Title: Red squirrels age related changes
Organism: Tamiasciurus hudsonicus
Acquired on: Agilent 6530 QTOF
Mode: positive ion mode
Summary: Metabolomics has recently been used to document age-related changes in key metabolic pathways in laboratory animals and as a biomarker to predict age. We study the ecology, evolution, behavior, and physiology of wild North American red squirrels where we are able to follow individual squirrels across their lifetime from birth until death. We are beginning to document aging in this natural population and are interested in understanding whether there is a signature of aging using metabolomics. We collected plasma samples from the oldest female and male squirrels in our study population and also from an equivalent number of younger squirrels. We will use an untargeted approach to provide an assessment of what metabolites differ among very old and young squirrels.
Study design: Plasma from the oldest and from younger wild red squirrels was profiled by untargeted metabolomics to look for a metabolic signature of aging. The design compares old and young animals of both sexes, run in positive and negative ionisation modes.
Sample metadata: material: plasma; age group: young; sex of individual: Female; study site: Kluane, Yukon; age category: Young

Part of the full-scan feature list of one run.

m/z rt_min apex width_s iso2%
179.571 20.97 2.1e3 5 -
140.994 20.98 3.8e3 20 -
330.339 20.99 3.3e3 4 -
293.208 21.02 2.3e3 8 -
315.196 21.03 4.2e3 5 -
277.121 21.04 2.1e3 4 -
279.191 21.05 9.0e3 4 -
140.994 21.07 4.3e3 10 -
235.168 21.08 3.8e3 5 -
391.247 21.08 2.4e3 8 -
378.241 21.10 3.3e3 7 -
139.969 21.12 2.8e3 50 -
143.031 21.13 2.3e3 19 -
273.185 21.15 2.7e3 4 -
424.343 21.15 7.3e3 4 -
393.263 21.15 2.8e3 4 -
337.237 21.17 4.0e3 8 -
486.232 21.17 3.1e3 4 -
335.216 21.18 2.6e3 5 -
319.226 21.19 6.7e3 5 -
317.210 21.19 3.5e3 6 -
389.194 21.20 2.1e3 4 -
301.215 21.22 3.4e3 8 -
271.227 21.23 4.8e3 6 -
318.239 21.23 2.1e3 3 -
253.216 21.24 1.1e4 5 -
193.159 21.26 4.2e3 5 -
391.246 21.26 2.3e3 5 -
225.184 21.26 2.3e3 5 -
320.254 21.26 2.2e3 6 -
329.175 21.27 2.9e3 5 -
243.195 21.28 3.6e3 5 -
291.197 21.29 2.2e3 8 -
339.251 21.30 7.1e3 4 -
183.174 21.30 4.3e3 8 -
357.207 21.30 2.8e3 4 -
309.210 21.30 2.3e3 5 -
269.209 21.30 5.9e3 5 -
142.976 21.30 2.8e3 4 -
277.215 21.32 3.2e3 5 -
402.357 21.33 5.9e3 4 -
279.198 21.33 4.2e3 3 -
371.327 21.35 9.1e3 4 -
393.304 21.35 3.6e3 2 -
142.973 21.35 2.9e3 4 -
353.232 21.35 5.4e3 4 -
140.990 21.35 5.1e3 5 -
140.961 21.35 2.8e3 8 -
277.212 21.40 2.9e3 3 -
400.342 21.41 9.1e3 4 -
315.194 21.41 2.1e3 4 -
538.350 21.43 2.1e3 7 -
549.272 21.44 3.3e3 4 -
387.187 21.45 2.4e3 3 -
255.232 21.46 8.5e3 5 -
247.227 21.47 1.0e4 4 -
313.234 21.47 3.7e3 3 -
107.071 21.47 2.2e3 4 -
291.120 21.48 5.0e3 4 -
525.275 21.48 4.4e3 4 -
129.981 21.50 3.3e3 157 -
382.441 21.50 2.6e3 3 -
343.135 21.50 2.4e3 4 -
143.031 21.50 2.2e3 24 -
421.234 21.52 8.8e3 3 -
399.252 21.52 4.1e3 4 -
249.183 21.52 3.0e3 13 -
277.121 21.54 2.7e3 4 -
278.221 21.54 2.6e3 3 -
407.185 21.56 6.8e3 4 -
253.216 21.56 3.5e3 4 -
393.262 21.56 3.2e3 7 -
281.230 21.56 2.3e3 3 -
777.405 21.56 2.1e3 7 20
207.175 21.57 1.0e4 4 9
291.251 21.58 7.1e3 3 -
547.257 21.58 5.6e3 4 -
308.278 21.58 2.6e3 3 -
333.184 21.60 3.9e3 5 -
340.283 21.60 3.2e3 4 -
361.239 21.60 2.7e3 6 -
277.216 21.61 1.2e4 8 -
443.263 21.61 1.1e4 7 -
333.176 21.61 4.8e3 3 -
187.604 21.61 4.7e3 5 -
611.427 21.61 2.9e3 3 -
561.274 21.61 2.8e3 6 -
395.276 21.61 2.2e3 4 -
363.252 21.61 2.2e3 8 -
425.197 21.64 4.7e3 3 -
263.199 21.64 4.6e3 6 -
368.353 21.64 4.0e3 3 -
253.633 21.65 2.2e3 4 -
490.292 21.66 3.6e3 4 -
142.982 21.66 3.3e3 11 -
143.031 21.66 2.9e3 19 -
352.306 21.66 2.3e3 4 -
307.247 21.66 2.3e3 5 -
393.263 21.69 2.4e3 4 -
333.189 21.70 3.7e3 3 -
